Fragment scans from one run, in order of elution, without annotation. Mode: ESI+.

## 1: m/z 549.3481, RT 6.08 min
mz <- c(300.1844, 299.1769, 549.3477, 301.1877, 425.2690, 424.2621, 426.2740, 547.3375, 180.1027, 166.0872, 227.1547)
intensity <- c(1.00, 0.65, 0.29, 0.19, 0.18, 0.11, 0.08, 0.05, 0.03, 0.03, 0.02)

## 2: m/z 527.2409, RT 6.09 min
mz <- c(402.1562, 288.1251, 180.1021, 403.1606, 404.1576, 260.1291, 384.1468, 200.1060, 287.1158, 223.0580, 166.0861, 414.2247, 289.1475, 301.1534, 229.1320, 181.1076, 302.1432, 401.1422, 405.1599, 342.1337, 150.0923, 400.1380)
intensity <- c(1.00, 0.32, 0.29, 0.24, 0.15, 0.13, 0.10, 0.09, 0.08, 0.08, 0.08, 0.08, 0.08, 0.08, 0.07, 0.07, 0.07, 0.07, 0.07, 0.06, 0.06, 0.06)

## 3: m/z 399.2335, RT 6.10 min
mz <- c(168.1040, 107.0507, 108.0823, 150.0928, 274.1461, 293.1882, 169.1064, 275.1779, 272.1306, 166.0875, 233.1660, 214.1239, 126.0927, 273.1331, 108.0537, 180.1032)
intensity <- c(1.00, 0.31, 0.22, 0.18, 0.13, 0.10, 0.09, 0.09, 0.09, 0.05, 0.04, 0.04, 0.03, 0.02, 0.02, 0.02)

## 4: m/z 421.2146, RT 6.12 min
mz <- c(421.2158, 295.1417, 180.1037, 294.1103, 419.1959, 121.0640, 294.1363, 419.2482, 132.0880, 166.0867, 173.1353, 167.0984, 315.1799, 296.1372, 147.1179, 419.1357, 290.2122, 175.0807, 269.1367, 110.0707, 123.0632, 222.1366)
intensity <- c(1.00, 0.67, 0.44, 0.34, 0.33, 0.32, 0.28, 0.27, 0.27, 0.27, 0.25, 0.25, 0.25, 0.24, 0.23, 0.20, 0.19, 0.19, 0.19, 0.19, 0.19, 0.19)

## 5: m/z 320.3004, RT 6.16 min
mz <- c(228.2362, 320.3002, 91.0569, 229.2379, 212.2415, 194.1192, 123.0830, 92.0604, 117.0739, 301.1557, 108.0828, 221.1333, 239.1791, 227.1883, 166.0879, 121.0691, 136.0767, 171.1158, 179.0998, 196.1017, 145.1040, 164.0721)
intensity <- c(1.00, 0.79, 0.22, 0.20, 0.10, 0.07, 0.05, 0.04, 0.04, 0.04, 0.04, 0.04, 0.04, 0.04, 0.04, 0.04, 0.04, 0.04, 0.04, 0.04, 0.03, 0.03)

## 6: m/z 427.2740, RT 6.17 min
mz <- c(427.2735, 180.1042, 166.0881, 302.1427, 150.0934, 291.1761, 146.0339, 425.2568, 147.1181, 126.0966, 258.1147, 138.0914, 168.1028, 392.1814, 345.1756, 130.0672, 181.1061, 145.1047, 163.1148, 379.1081, 149.0665, 109.0686)
intensity <- c(1.00, 0.47, 0.46, 0.22, 0.18, 0.16, 0.14, 0.14, 0.13, 0.12, 0.11, 0.11, 0.11, 0.11, 0.11, 0.10, 0.10, 0.10, 0.10, 0.10, 0.10, 0.10)

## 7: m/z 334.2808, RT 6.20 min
mz <- c(242.2169, 334.2818, 91.0572, 243.2211, 107.0500, 119.0890, 121.0903, 244.2162, 92.0600)
intensity <- c(1.00, 0.95, 0.23, 0.17, 0.03, 0.03, 0.03, 0.02, 0.02)

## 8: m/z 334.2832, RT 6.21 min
mz <- c(242.2174, 334.2815, 91.0568, 243.2219, 121.0704, 332.2705, 92.0607, 238.1135, 133.0698, 231.1818, 203.0875, 131.0897, 177.0604, 137.0737, 166.0917, 186.0990, 250.2620, 147.1187, 183.0939, 174.0910, 226.0950, 141.0042)
intensity <- c(1.00, 0.82, 0.18, 0.12, 0.06, 0.04, 0.04, 0.03, 0.03, 0.03, 0.03, 0.03, 0.03, 0.03, 0.03, 0.03, 0.02, 0.02, 0.02, 0.02, 0.02, 0.02)

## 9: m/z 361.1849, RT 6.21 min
mz <- c(301.1622, 361.1855, 302.1639, 283.1505, 255.1552, 241.1389, 325.1605, 229.1386, 265.1421, 164.0728, 256.1597, 228.1258, 343.1734, 273.1660, 288.1538, 273.1311, 206.0863, 282.1498, 284.1495, 227.1225, 227.1548, 224.0984)
intensity <- c(1.00, 0.29, 0.22, 0.21, 0.19, 0.19, 0.11, 0.10, 0.08, 0.08, 0.08, 0.08, 0.08, 0.07, 0.07, 0.06, 0.06, 0.06, 0.05, 0.05, 0.05, 0.04)

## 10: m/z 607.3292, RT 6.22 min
mz <- c(180.1064, 303.1779, 465.2346, 464.2300, 301.1617, 181.1073, 124.0774, 287.1445, 182.0860, 299.1462, 589.3185, 255.1586, 315.1450, 481.2456, 480.2268, 605.3854, 166.0897, 466.2321, 484.2521, 341.2036, 304.1770, 482.2424)
intensity <- c(1.00, 0.41, 0.19, 0.14, 0.14, 0.11, 0.11, 0.11, 0.09, 0.09, 0.08, 0.08, 0.08, 0.08, 0.08, 0.08, 0.08, 0.08, 0.08, 0.07, 0.07, 0.07)

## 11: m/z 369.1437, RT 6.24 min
mz <- c(177.0592, 145.0326, 117.0372, 149.0632, 178.0616, 146.0360, 161.0646, 253.0906, 285.1189, 118.0444, 175.0802, 150.0655, 151.0791, 225.0972, 137.0619)
intensity <- c(1.00, 0.66, 0.17, 0.12, 0.11, 0.10, 0.07, 0.06, 0.06, 0.03, 0.03, 0.03, 0.03, 0.02, 0.02)

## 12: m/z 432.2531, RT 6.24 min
mz <- c(146.0316, 414.3463, 228.1104, 157.1044, 314.1481, 268.1440, 293.2152, 244.1409, 180.1043, 412.3325, 162.1167, 201.0993, 171.1036, 335.2050, 414.2455, 229.1116, 192.1426, 198.1346, 147.1189, 415.2518, 211.1452, 193.1241)
intensity <- c(1.00, 0.89, 0.64, 0.48, 0.48, 0.48, 0.47, 0.43, 0.39, 0.34, 0.32, 0.32, 0.31, 0.31, 0.30, 0.29, 0.28, 0.28, 0.28, 0.28, 0.27, 0.26)

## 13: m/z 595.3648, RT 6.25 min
mz <- c(470.2761, 595.3663, 345.1886, 180.1059, 344.1798, 471.2820, 593.3443, 346.1925, 467.2505, 468.2619, 303.1761, 301.1577, 168.1059, 166.0954, 167.0931, 472.2799, 343.1734, 162.1172, 299.1445, 422.2730, 165.0562, 299.1032)
intensity <- c(1.00, 0.96, 0.72, 0.40, 0.39, 0.28, 0.22, 0.21, 0.20, 0.14, 0.14, 0.13, 0.13, 0.13, 0.11, 0.11, 0.10, 0.10, 0.08, 0.08, 0.08, 0.08)

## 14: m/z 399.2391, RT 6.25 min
mz <- c(272.1353, 168.1060, 273.1387, 107.0524, 257.1106, 150.0950, 108.0826, 274.1461, 199.1049, 212.1139, 293.1941, 166.0909, 124.0760, 169.1119, 397.3336, 254.1219, 258.1197, 131.0885, 226.1264)
intensity <- c(1.00, 0.26, 0.22, 0.10, 0.09, 0.07, 0.07, 0.05, 0.05, 0.04, 0.03, 0.03, 0.03, 0.02, 0.02, 0.02, 0.02, 0.02, 0.02)

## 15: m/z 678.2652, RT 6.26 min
mz <- c(312.1668, 164.1102, 313.1705, 149.0641, 189.0732, 148.0797, 147.0828, 323.1132, 416.1965, 121.0676, 107.0511, 180.1057, 165.1142, 160.0456, 634.2712, 314.1714, 190.0768, 305.0993, 303.1741, 102.0668, 166.0910, 295.1376)
intensity <- c(1.00, 0.28, 0.22, 0.16, 0.13, 0.11, 0.06, 0.06, 0.06, 0.05, 0.05, 0.05, 0.04, 0.04, 0.03, 0.03, 0.02, 0.02, 0.02, 0.02, 0.02, 0.02)

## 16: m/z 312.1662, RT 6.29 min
mz <- c(121.0675, 107.0520, 164.1102, 147.0832, 149.0623, 148.0789, 103.0575, 312.1653, 122.0710, 108.0553, 190.0904, 165.1126, 91.0560, 93.0715)
intensity <- c(1.00, 0.77, 0.58, 0.26, 0.20, 0.18, 0.08, 0.07, 0.07, 0.06, 0.05, 0.05, 0.04, 0.02)

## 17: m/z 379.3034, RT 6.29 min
mz <- c(379.3040, 362.2750, 345.2701, 344.2637, 185.1344, 150.0909, 185.0727, 245.1898, 180.0998, 189.1343, 149.1335, 120.0859, 194.1236, 119.0906, 155.0655, 121.1038, 343.1705, 157.0717, 161.0602, 182.0560, 219.1490, 332.1543)
intensity <- c(1.00, 0.52, 0.40, 0.38, 0.30, 0.27, 0.27, 0.27, 0.26, 0.26, 0.26, 0.26, 0.25, 0.24, 0.22, 0.22, 0.22, 0.21, 0.21, 0.21, 0.21, 0.21)

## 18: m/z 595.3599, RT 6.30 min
mz <- c(470.2746, 345.1862, 595.3605, 180.1057, 593.3386, 471.2767, 344.1762, 346.1912, 301.1591, 467.2447, 166.0883, 468.2529, 343.1684, 177.0562, 547.2158, 126.0957, 327.1786, 181.1014, 412.1386, 303.1724, 124.0791, 243.0748)
intensity <- c(1.00, 0.89, 0.80, 0.38, 0.25, 0.23, 0.22, 0.16, 0.15, 0.15, 0.14, 0.14, 0.14, 0.12, 0.09, 0.08, 0.08, 0.08, 0.08, 0.08, 0.08, 0.08)

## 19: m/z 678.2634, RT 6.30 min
mz <- c(312.1653, 180.1045, 313.1685, 164.1101, 148.0791, 189.0728, 149.0623, 147.0815, 166.0890, 301.1599, 519.2415, 289.1574, 121.0672, 107.0507, 416.1948, 165.1099, 303.1677, 343.1749, 181.1028, 295.1338, 305.0932, 314.1688)
intensity <- c(1.00, 0.31, 0.25, 0.23, 0.17, 0.14, 0.12, 0.11, 0.09, 0.08, 0.06, 0.06, 0.06, 0.05, 0.05, 0.04, 0.04, 0.04, 0.04, 0.04, 0.04, 0.04)

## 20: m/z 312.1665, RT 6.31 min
mz <- c(121.0675, 107.0521, 164.1103, 147.0829, 149.0626, 148.0795, 103.0565, 122.0708, 108.0549, 165.1132, 190.0896, 312.1640, 91.0565, 93.0717)
intensity <- c(1.00, 0.87, 0.42, 0.24, 0.13, 0.11, 0.10, 0.09, 0.06, 0.05, 0.05, 0.05, 0.04, 0.03)

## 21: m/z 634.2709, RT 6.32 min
mz <- c(312.1650, 313.1685, 164.1099, 189.0723, 149.0623, 148.0785, 180.1045, 323.1143, 147.0844, 121.0672, 331.1680, 107.0508, 416.1940, 314.1693, 165.1120, 634.2728, 417.2023, 160.0454, 143.0675, 296.1339, 508.1587, 320.1276)
intensity <- c(1.00, 0.33, 0.24, 0.15, 0.13, 0.12, 0.10, 0.09, 0.08, 0.08, 0.07, 0.06, 0.06, 0.04, 0.04, 0.04, 0.03, 0.03, 0.03, 0.03, 0.03, 0.03)

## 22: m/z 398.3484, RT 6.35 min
mz <- c(398.3487, 272.1323, 168.1045, 273.1348, 200.1299, 154.1251, 107.0510, 180.1026, 257.1089, 108.0825, 166.0888, 150.0925, 293.1902, 126.0908, 254.1479, 217.1211, 274.1459, 124.0758, 199.1035, 169.1078, 212.1112, 221.1169)
intensity <- c(1.00, 0.38, 0.10, 0.08, 0.07, 0.05, 0.04, 0.04, 0.03, 0.02, 0.02, 0.02, 0.02, 0.02, 0.02, 0.02, 0.02, 0.02, 0.01, 0.01, 0.01, 0.01)

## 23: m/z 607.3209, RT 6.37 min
mz <- c(166.0883, 148.0770, 291.1736, 180.1040, 273.1639, 167.0914, 301.1572, 303.1750, 149.0815, 482.2336, 357.1483, 292.1774, 150.0922, 181.1106, 168.1017, 293.1879, 358.1558, 274.1662, 106.0662, 315.0555, 484.2473)
intensity <- c(1.00, 0.27, 0.26, 0.20, 0.15, 0.14, 0.06, 0.05, 0.05, 0.05, 0.05, 0.05, 0.04, 0.04, 0.04, 0.03, 0.03, 0.03, 0.02, 0.02, 0.02)

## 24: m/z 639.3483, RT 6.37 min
mz <- c(180.1038, 347.1646, 181.1081, 470.2721, 348.1668, 168.0680, 305.1885, 168.1039, 166.0875, 325.1999, 345.1798, 126.0938, 302.1580, 177.0569, 199.1049, 312.1578, 471.2696, 301.1565, 344.1708, 303.1737, 619.2427, 431.1746)
intensity <- c(1.00, 0.34, 0.12, 0.09, 0.08, 0.05, 0.05, 0.04, 0.04, 0.03, 0.03, 0.03, 0.03, 0.03, 0.03, 0.03, 0.03, 0.03, 0.03, 0.03, 0.03, 0.02)

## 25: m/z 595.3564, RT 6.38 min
mz <- c(470.2714, 345.1831, 595.3572, 303.1736, 344.1741, 180.1045, 471.2782, 593.3422, 102.0698, 133.0893, 467.2435, 346.1823, 124.0789, 343.1677, 468.2518, 469.2628, 304.1773, 166.0888, 466.2432, 177.1184, 168.1052, 162.0928)
intensity <- c(1.00, 0.76, 0.74, 0.43, 0.41, 0.38, 0.30, 0.25, 0.21, 0.21, 0.18, 0.16, 0.15, 0.14, 0.12, 0.12, 0.11, 0.10, 0.09, 0.09, 0.09, 0.08)

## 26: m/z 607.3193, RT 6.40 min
mz <- c(166.0875, 291.1725, 148.0767, 180.1043, 293.1908, 168.1030, 273.1614, 303.1726, 167.0898, 301.1562, 275.1784, 150.0912, 292.1752, 484.2501, 357.1467, 341.1496, 294.1858, 124.0812, 464.2168, 274.1653, 480.1419, 169.1069)
intensity <- c(1.00, 0.29, 0.27, 0.25, 0.21, 0.17, 0.13, 0.13, 0.11, 0.10, 0.10, 0.07, 0.06, 0.05, 0.05, 0.05, 0.04, 0.04, 0.04, 0.04, 0.04, 0.04)

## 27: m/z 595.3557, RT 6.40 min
mz <- c(470.2682, 345.1842, 595.3540, 344.1765, 303.1740, 180.1040, 471.2725, 468.2550, 166.0873, 343.1697, 593.3391, 346.1860, 467.2424, 429.2396, 124.0762, 300.1451, 181.1110, 301.1562, 316.1265, 469.2562, 275.1102, 467.2874)
intensity <- c(1.00, 0.74, 0.66, 0.36, 0.34, 0.32, 0.28, 0.25, 0.25, 0.22, 0.20, 0.15, 0.15, 0.12, 0.12, 0.11, 0.11, 0.10, 0.09, 0.09, 0.09, 0.08)

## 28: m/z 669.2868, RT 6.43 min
mz <- c(301.1563, 302.1607, 257.1657, 180.1030, 303.1707, 451.2266, 286.1328, 177.0559, 241.1337, 378.2037, 304.1704, 166.0876, 380.2242, 361.2872, 228.1199, 192.1096, 207.1374, 506.2016, 669.2968, 137.0608, 243.1433, 667.3857)
intensity <- c(1.00, 0.35, 0.24, 0.18, 0.18, 0.11, 0.10, 0.08, 0.06, 0.06, 0.05, 0.05, 0.05, 0.05, 0.04, 0.04, 0.04, 0.04, 0.04, 0.04, 0.04, 0.04)

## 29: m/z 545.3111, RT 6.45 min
mz <- c(545.3116, 420.2244, 421.2301, 303.1691, 422.2424, 406.2120, 419.2195, 405.1976, 166.0895, 133.0854, 180.1013, 543.3212, 202.0814, 404.1917, 253.1335, 300.1850, 543.3137, 346.1891, 243.1488, 362.2241, 146.0611, 257.1286)
intensity <- c(1.00, 0.70, 0.39, 0.27, 0.23, 0.19, 0.17, 0.16, 0.15, 0.14, 0.13, 0.13, 0.13, 0.13, 0.12, 0.12, 0.12, 0.11, 0.11, 0.11, 0.11, 0.10)

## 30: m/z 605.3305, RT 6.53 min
mz <- c(303.1692, 243.1480, 304.1712, 301.1523, 166.0849, 302.1611, 244.1511, 180.1015, 305.1747, 273.1585, 289.1479, 148.0748, 291.1678, 168.0985, 285.1546)
intensity <- c(1.00, 0.21, 0.19, 0.12, 0.11, 0.07, 0.05, 0.05, 0.04, 0.03, 0.03, 0.03, 0.03, 0.02, 0.02)

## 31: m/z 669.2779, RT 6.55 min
mz <- c(301.1534, 303.1683, 302.1581, 257.1636, 368.1879, 177.0518, 304.1727, 180.1001, 228.1238, 669.2855, 451.2183, 369.1906, 286.1335, 308.1691, 322.1832, 258.1667, 241.1309, 243.1487, 227.1177, 257.1302, 378.1954, 145.0260)
intensity <- c(1.00, 0.32, 0.31, 0.21, 0.18, 0.07, 0.07, 0.06, 0.06, 0.06, 0.05, 0.05, 0.05, 0.05, 0.05, 0.05, 0.04, 0.04, 0.03, 0.03, 0.03, 0.03)

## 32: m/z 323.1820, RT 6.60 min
mz <- c(323.1812, 121.1016, 149.0220, 147.1206, 163.1113, 177.0736, 104.0620, 150.0898, 154.9849, 128.0647, 148.9766, 230.1200, 120.0822, 177.1404, 192.9901, 237.0677, 314.2723, 167.0343, 226.9228, 109.1006, 136.0104, 143.0803)
intensity <- c(1.00, 0.24, 0.23, 0.16, 0.15, 0.14, 0.13, 0.12, 0.12, 0.11, 0.11, 0.11, 0.11, 0.11, 0.11, 0.11, 0.11, 0.11, 0.11, 0.10, 0.10, 0.10)

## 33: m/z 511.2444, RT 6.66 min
mz <- c(289.1536, 290.1579, 229.1325, 163.0754, 223.0937, 301.1555, 177.0896, 205.0858, 137.0582, 365.2063, 349.1743, 230.1377, 161.0604, 107.0483, 509.2993, 179.0692, 229.1898, 311.2007, 166.0901, 303.1720, 152.0708, 173.1248)
intensity <- c(1.00, 0.25, 0.22, 0.14, 0.10, 0.09, 0.08, 0.08, 0.06, 0.06, 0.05, 0.05, 0.05, 0.05, 0.04, 0.04, 0.04, 0.04, 0.04, 0.04, 0.04, 0.04)

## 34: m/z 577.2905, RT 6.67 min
mz <- c(180.1007, 575.3322, 303.1643, 166.0875, 338.1830, 361.1059, 133.0838, 135.0422, 425.1722, 574.3184, 575.2616, 313.1516, 557.3053, 302.1497, 258.1099, 323.1417, 121.1021, 123.0792, 168.0975, 450.1537, 141.0523, 542.3663)
intensity <- c(1.00, 0.61, 0.43, 0.41, 0.38, 0.36, 0.36, 0.35, 0.35, 0.35, 0.33, 0.33, 0.31, 0.31, 0.29, 0.29, 0.29, 0.29, 0.29, 0.28, 0.28, 0.28)

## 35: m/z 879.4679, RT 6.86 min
mz <- c(754.3791, 464.2185, 589.3011, 755.3847, 465.2211, 629.2964, 879.4666, 756.3842, 587.2870, 590.2988, 303.1711, 630.2997, 289.1534, 166.0845, 588.2875, 180.1030, 462.2041, 466.2253, 301.1534, 736.3768, 395.2036, 155.0686)
intensity <- c(1.00, 0.74, 0.47, 0.45, 0.36, 0.34, 0.30, 0.22, 0.21, 0.15, 0.15, 0.15, 0.13, 0.11, 0.11, 0.11, 0.11, 0.10, 0.09, 0.09, 0.09, 0.08)

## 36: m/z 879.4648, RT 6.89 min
mz <- c(464.2199, 589.3026, 465.2227, 155.0687, 303.1673, 587.2842, 180.1009, 752.3659, 295.1451, 754.3782, 590.3065, 877.4722, 301.1547, 166.0864, 173.0805, 755.3924, 628.2767, 629.3010, 585.2714, 753.3624, 194.1141, 756.3868)
intensity <- c(1.00, 0.90, 0.54, 0.50, 0.40, 0.40, 0.36, 0.32, 0.30, 0.28, 0.28, 0.22, 0.21, 0.19, 0.16, 0.16, 0.16, 0.16, 0.15, 0.15, 0.14, 0.13)

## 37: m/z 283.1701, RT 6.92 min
mz <- c(107.0499, 147.0816, 133.0642, 108.0528, 121.0642, 134.0686, 189.1289, 103.0568, 146.0681, 119.0862, 175.1106, 105.0726, 135.0811, 132.0591, 161.0979, 201.0601, 141.0246, 156.1038, 102.0470, 143.0430, 141.0506, 171.0477)
intensity <- c(1.00, 0.31, 0.20, 0.12, 0.07, 0.07, 0.06, 0.06, 0.05, 0.04, 0.04, 0.04, 0.04, 0.03, 0.03, 0.03, 0.03, 0.03, 0.02, 0.02, 0.02, 0.02)

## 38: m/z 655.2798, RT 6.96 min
mz <- c(655.2783, 180.1010, 166.0860, 653.3664, 303.1721, 653.3885, 596.2734, 653.4425, 181.0905, 181.1063, 132.1030, 445.2314, 232.1710, 289.1560, 323.2426, 301.1592, 653.2867, 188.0721, 145.0988, 331.2322, 149.0564, 380.2193)
intensity <- c(1.00, 0.13, 0.04, 0.04, 0.04, 0.04, 0.04, 0.04, 0.03, 0.03, 0.03, 0.03, 0.03, 0.03, 0.03, 0.03, 0.03, 0.03, 0.03, 0.03, 0.03, 0.03)

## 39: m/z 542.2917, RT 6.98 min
mz <- c(162.1130, 483.2224, 339.1754, 163.1158, 484.2227, 381.1862, 103.0390, 525.3159, 527.2899, 166.0886, 187.0633, 180.1046, 340.1771, 540.3766, 527.3337, 283.0627, 539.3077, 162.0219, 159.1145, 273.1558, 121.0675, 419.2210)
intensity <- c(1.00, 0.12, 0.11, 0.09, 0.07, 0.06, 0.06, 0.04, 0.04, 0.04, 0.04, 0.04, 0.04, 0.03, 0.03, 0.03, 0.03, 0.03, 0.03, 0.03, 0.03, 0.03)

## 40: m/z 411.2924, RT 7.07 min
mz <- c(264.0868, 169.1034, 143.0869, 263.0810, 218.1534, 252.1758, 145.0998, 205.1059, 175.1133, 201.1680, 161.0618, 171.1196, 288.1258, 124.0782, 185.1297, 136.0758, 135.1172, 157.1049, 251.1824, 121.0667, 309.2115, 147.0861)
intensity <- c(1.00, 0.82, 0.65, 0.58, 0.53, 0.48, 0.48, 0.48, 0.47, 0.46, 0.46, 0.43, 0.42, 0.41, 0.39, 0.38, 0.38, 0.38, 0.38, 0.38, 0.38, 0.37)

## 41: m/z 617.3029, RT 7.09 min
mz <- c(148.0763, 180.1034, 166.0870, 490.2265, 301.1561, 273.1620, 342.1716, 491.2306, 291.1695, 303.1709, 149.0802, 324.1618, 283.1470, 299.1419, 167.0925, 181.1068, 107.0504, 282.1485, 241.1379, 150.0929, 302.1615, 304.1724)
intensity <- c(1.00, 0.45, 0.45, 0.39, 0.22, 0.22, 0.21, 0.16, 0.12, 0.11, 0.10, 0.09, 0.09, 0.08, 0.07, 0.07, 0.06, 0.06, 0.06, 0.06, 0.05, 0.05)

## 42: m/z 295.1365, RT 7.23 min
mz <- c(121.0663, 107.0510, 137.0623, 147.0811, 149.0614, 103.0530, 173.0644, 149.0995, 131.0513, 168.0980, 107.0820, 122.0734, 121.0973, 133.0670, 138.0635, 106.0765, 207.1269, 133.1025, 112.0481, 93.0771, 236.1629, 160.1181)
intensity <- c(1.00, 0.63, 0.52, 0.28, 0.17, 0.16, 0.13, 0.12, 0.12, 0.12, 0.11, 0.11, 0.11, 0.10, 0.09, 0.08, 0.08, 0.08, 0.08, 0.07, 0.07, 0.07)

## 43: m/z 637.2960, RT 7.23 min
mz <- c(325.1544, 202.0852, 301.1587, 326.1556, 180.1053, 146.0594, 203.0869, 637.2941, 303.1692, 429.1687, 281.1639, 515.2379, 177.0549, 168.1055, 347.1553, 346.1191, 345.1422, 335.1924, 510.2294, 173.0835, 289.1531, 635.3688)
intensity <- c(1.00, 0.98, 0.34, 0.34, 0.27, 0.21, 0.19, 0.17, 0.16, 0.16, 0.15, 0.14, 0.13, 0.12, 0.12, 0.11, 0.11, 0.11, 0.11, 0.10, 0.09, 0.09)

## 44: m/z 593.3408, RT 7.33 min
mz <- c(180.1042, 303.1740, 181.1063, 343.1712, 344.1764, 304.1779, 468.2541, 470.2698, 124.0787, 345.1836, 469.2597, 301.1572, 166.0893)
intensity <- c(1.00, 0.44, 0.12, 0.11, 0.09, 0.09, 0.07, 0.05, 0.05, 0.04, 0.03, 0.02, 0.02)

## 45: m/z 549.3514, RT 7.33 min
mz <- c(180.1039, 257.1672, 134.0974, 181.1070, 258.1713, 547.3567, 124.0774, 132.0848, 305.1910, 135.1019, 133.0901, 150.0923, 300.1855, 126.0929, 138.0938, 299.1836, 424.2637, 245.1673)
intensity <- c(1.00, 0.34, 0.18, 0.14, 0.08, 0.04, 0.03, 0.03, 0.03, 0.03, 0.03, 0.03, 0.03, 0.03, 0.03, 0.03, 0.02, 0.02)

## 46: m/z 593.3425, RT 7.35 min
mz <- c(180.1042, 303.1744, 181.1072, 304.1779, 343.1700, 468.2570, 344.1762, 124.0774, 470.2708, 345.1845, 469.2600, 301.1595)
intensity <- c(1.00, 0.44, 0.12, 0.09, 0.08, 0.07, 0.07, 0.05, 0.05, 0.03, 0.03, 0.02)

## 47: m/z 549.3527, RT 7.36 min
mz <- c(180.1046, 257.1684, 547.3587, 258.1686, 181.1079, 134.0968, 166.0886, 315.1405, 299.1803, 420.2246, 529.3210, 152.1057, 161.1359, 300.1860, 229.1293, 159.1197, 347.2777, 423.2448, 546.3564, 132.0844, 530.3118, 305.1887)
intensity <- c(1.00, 0.37, 0.30, 0.26, 0.19, 0.16, 0.16, 0.10, 0.10, 0.08, 0.08, 0.08, 0.08, 0.08, 0.08, 0.08, 0.07, 0.07, 0.07, 0.07, 0.07, 0.07)

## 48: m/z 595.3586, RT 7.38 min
mz <- c(180.1047, 303.1748, 181.1072, 470.2726, 304.1780, 345.1873, 124.0777, 305.1871)
intensity <- c(1.00, 0.26, 0.11, 0.07, 0.06, 0.04, 0.03, 0.03)

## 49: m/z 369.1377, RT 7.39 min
mz <- c(177.0573, 145.0307, 161.0608, 117.0345, 137.0608, 225.0952, 285.1164, 178.0619, 136.0529, 324.2026, 109.1033, 132.0136, 244.1387, 254.0920, 253.0882, 195.1158, 146.0352, 149.0616, 226.1332, 249.1887, 105.0692, 159.1204)
intensity <- c(1.00, 0.76, 0.18, 0.16, 0.16, 0.13, 0.12, 0.12, 0.10, 0.10, 0.09, 0.09, 0.08, 0.08, 0.08, 0.08, 0.08, 0.08, 0.08, 0.07, 0.07, 0.07)

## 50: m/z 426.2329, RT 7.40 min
mz <- c(278.1782, 121.0665, 232.1721, 426.2350, 380.2284, 107.0508, 147.0815, 216.1409, 279.1849, 149.0595, 381.2330, 233.1754, 262.1470, 164.1111, 148.0846, 122.0697, 216.1048, 147.0470, 103.0572, 159.1189, 382.2340, 145.0658)
intensity <- c(1.00, 0.69, 0.67, 0.51, 0.42, 0.36, 0.25, 0.18, 0.18, 0.17, 0.13, 0.11, 0.09, 0.09, 0.08, 0.08, 0.06, 0.06, 0.06, 0.05, 0.05, 0.05)

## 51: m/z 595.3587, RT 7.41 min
mz <- c(180.1046, 303.1746, 181.1077, 470.2712, 304.1769, 305.1884, 345.1843, 124.0777, 471.2751)
intensity <- c(1.00, 0.29, 0.12, 0.06, 0.06, 0.03, 0.03, 0.03, 0.02)

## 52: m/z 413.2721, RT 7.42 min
mz <- c(413.2703, 145.1045, 147.1174, 213.1666, 397.3174, 199.1539, 173.1329, 131.0851, 95.0869, 137.1302, 157.1026, 227.1774, 411.1813, 289.1216, 239.1720, 175.1458, 317.1777, 336.1178, 159.1160, 161.1361, 353.2899, 337.2489)
intensity <- c(1.00, 0.15, 0.11, 0.10, 0.09, 0.08, 0.08, 0.08, 0.08, 0.08, 0.08, 0.07, 0.07, 0.07, 0.07, 0.07, 0.07, 0.06, 0.06, 0.06, 0.06, 0.06)

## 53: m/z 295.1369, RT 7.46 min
mz <- c(121.0666, 147.0820, 107.0506, 122.0706, 149.0618, 103.0561, 131.0746, 148.0837, 166.0892, 132.0592, 91.0555, 180.1023, 145.0656, 124.0635, 179.0956, 151.1193, 154.0770, 197.1018, 93.0718, 105.0714, 123.0716, 108.0553)
intensity <- c(1.00, 0.50, 0.47, 0.21, 0.17, 0.11, 0.09, 0.07, 0.07, 0.07, 0.06, 0.06, 0.05, 0.04, 0.04, 0.04, 0.04, 0.04, 0.03, 0.03, 0.03, 0.03)

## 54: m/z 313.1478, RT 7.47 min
mz <- c(121.0670, 107.0513, 149.0616, 147.0818, 103.0558, 122.0698, 108.0541, 93.0712, 91.0565, 150.0657)
intensity <- c(1.00, 0.45, 0.40, 0.16, 0.11, 0.09, 0.05, 0.04, 0.03, 0.03)

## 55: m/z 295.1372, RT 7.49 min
mz <- c(121.0668, 147.0818, 107.0504, 166.0888, 180.1058, 103.0555, 122.0677, 149.1358, 131.0769, 137.0614, 135.1168, 203.0994, 58.9910, 117.0778, 97.0683, 149.0625, 194.1024, 112.9255, 119.0915, 235.1902, 101.0845, 71.9560)
intensity <- c(1.00, 0.56, 0.56, 0.29, 0.28, 0.25, 0.15, 0.13, 0.13, 0.13, 0.11, 0.09, 0.09, 0.09, 0.08, 0.08, 0.08, 0.08, 0.08, 0.08, 0.08, 0.07)

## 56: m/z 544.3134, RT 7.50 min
mz <- c(162.1145, 180.1038, 163.1188, 485.2377, 486.2394, 103.0421, 303.1718, 238.1651, 168.1007, 341.1936, 383.2052, 342.1983, 135.0784, 390.2084, 147.1185, 281.1749, 181.1046, 297.1608, 434.1995, 150.1387, 119.0909, 150.0924)
intensity <- c(1.00, 0.12, 0.11, 0.10, 0.05, 0.05, 0.05, 0.04, 0.04, 0.04, 0.04, 0.04, 0.04, 0.04, 0.03, 0.03, 0.03, 0.03, 0.03, 0.03, 0.03, 0.03)

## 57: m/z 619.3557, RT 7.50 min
mz <- c(315.1722, 202.0863, 180.1036, 327.1744, 316.1754, 313.1563, 148.0759, 619.3583, 325.1559, 203.0892, 617.3409, 328.1778, 181.1070, 366.2105, 326.1629, 477.9917, 317.1758, 166.0861, 146.0604, 329.2102, 491.2341, 540.0088)
intensity <- c(1.00, 0.83, 0.43, 0.32, 0.25, 0.22, 0.22, 0.15, 0.13, 0.12, 0.10, 0.09, 0.06, 0.04, 0.04, 0.04, 0.04, 0.04, 0.04, 0.03, 0.03, 0.03)

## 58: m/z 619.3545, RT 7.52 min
mz <- c(315.1724, 180.1040, 202.0860, 313.1570, 327.1731, 316.1741, 619.3582, 203.0905, 148.0766, 325.1561, 181.1082, 328.1728, 491.2386, 617.3384, 540.0106, 366.2105, 464.2170, 281.1679, 456.0014, 283.1776, 289.1552, 479.2979)
intensity <- c(1.00, 0.82, 0.78, 0.48, 0.34, 0.24, 0.19, 0.19, 0.17, 0.15, 0.13, 0.13, 0.11, 0.10, 0.09, 0.08, 0.08, 0.07, 0.07, 0.06, 0.06, 0.06)

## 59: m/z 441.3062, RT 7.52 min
mz <- c(119.0885, 173.1366, 187.1502, 145.1026, 121.1042, 159.1194, 107.0886, 133.1009, 105.0711, 177.1652, 149.1350, 131.0868, 171.1171, 322.2831, 127.0764, 175.1511, 205.1669, 123.1133, 225.1700, 231.1435, 287.1886, 163.1160)
intensity <- c(1.00, 0.99, 0.97, 0.97, 0.85, 0.66, 0.64, 0.54, 0.51, 0.50, 0.50, 0.48, 0.44, 0.43, 0.42, 0.40, 0.39, 0.39, 0.39, 0.37, 0.37, 0.37)

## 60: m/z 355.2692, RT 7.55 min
mz <- c(147.1189, 107.0872, 215.1839, 105.0708, 121.1021, 201.1624, 135.1197, 175.1483, 161.1341, 109.1009, 133.1055, 131.0873, 275.2010, 149.0949, 95.0904, 187.1517, 171.1172, 355.2677, 247.1764, 216.1815, 227.1846, 159.1211)
intensity <- c(1.00, 0.65, 0.65, 0.62, 0.58, 0.58, 0.56, 0.55, 0.54, 0.52, 0.52, 0.51, 0.47, 0.44, 0.40, 0.40, 0.40, 0.40, 0.40, 0.39, 0.37, 0.37)

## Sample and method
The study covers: Homo sapiens, Rattus norvegicus
Acquired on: maXis
Preparation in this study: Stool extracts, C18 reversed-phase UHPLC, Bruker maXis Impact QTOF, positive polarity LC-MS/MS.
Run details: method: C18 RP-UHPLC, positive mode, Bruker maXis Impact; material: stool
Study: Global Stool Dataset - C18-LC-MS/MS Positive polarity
